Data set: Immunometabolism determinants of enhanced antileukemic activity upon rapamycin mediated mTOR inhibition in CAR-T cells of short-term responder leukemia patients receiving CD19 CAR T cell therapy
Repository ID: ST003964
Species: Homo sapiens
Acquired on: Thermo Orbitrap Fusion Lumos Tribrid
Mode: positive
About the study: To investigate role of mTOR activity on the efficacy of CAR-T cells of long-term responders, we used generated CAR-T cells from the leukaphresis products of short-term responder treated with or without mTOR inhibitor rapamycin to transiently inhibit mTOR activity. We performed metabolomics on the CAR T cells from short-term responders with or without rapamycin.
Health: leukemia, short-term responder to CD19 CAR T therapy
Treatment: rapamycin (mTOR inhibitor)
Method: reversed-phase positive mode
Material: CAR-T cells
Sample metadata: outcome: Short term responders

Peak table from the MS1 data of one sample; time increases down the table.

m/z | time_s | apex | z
243.1227 | 773 | 3.1e5 | -
177.0911 | 773 | 2.9e5 | -
224.0634 | 774 | 6.0e5 | -
272.1856 | 774 | 5.5e5 | -
358.2224 | 774 | 4.5e5 | -
225.0607 | 774 | 4.1e5 | -
421.2205 | 774 | 3.6e5 | -
297.2062 | 775 | 5.3e5 | -
287.1480 | 775 | 3.0e5 | -
404.2279 | 775 | 2.8e5 | -
239.1827 | 775 | 1.2e6 | -
343.2954 | 775 | 7.3e5 | -
225.1487 | 775 | 7.3e5 | -
272.2220 | 775 | 3.8e5 | -
527.2463 | 775 | 3.3e5 | -
240.2324 | 775 | 3.3e5 | -
277.1422 | 775 | 2.9e5 | -
254.2115 | 776 | 6.6e5 | -
348.2380 | 776 | 3.0e5 | -
150.0914 | 776 | 2.9e5 | -
339.2161 | 777 | 4.1e5 | -
137.0597 | 777 | 2.9e5 | -
462.3064 | 778 | 3.1e5 | -
511.2897 | 778 | 3.0e5 | -
221.1174 | 778 | 2.9e5 | -
559.3088 | 779 | 5.1e5 | -
407.2045 | 779 | 3.9e5 | -
330.2275 | 779 | 3.8e5 | -
427.2680 | 779 | 3.2e5 | -
183.1381 | 779 | 3.0e5 | -
290.1964 | 779 | 2.8e5 | -
355.2457 | 779 | 1.3e6 | -
279.2318 | 779 | 1.1e6 | 1
297.2427 | 779 | 9.6e5 | -
333.2636 | 779 | 8.4e5 | -
395.2424 | 779 | 4.4e5 | -
430.2801 | 779 | 3.8e5 | -
107.0855 | 779 | 2.8e5 | -
413.2534 | 780 | 1.2e6 | -
435.2359 | 780 | 6.6e5 | -
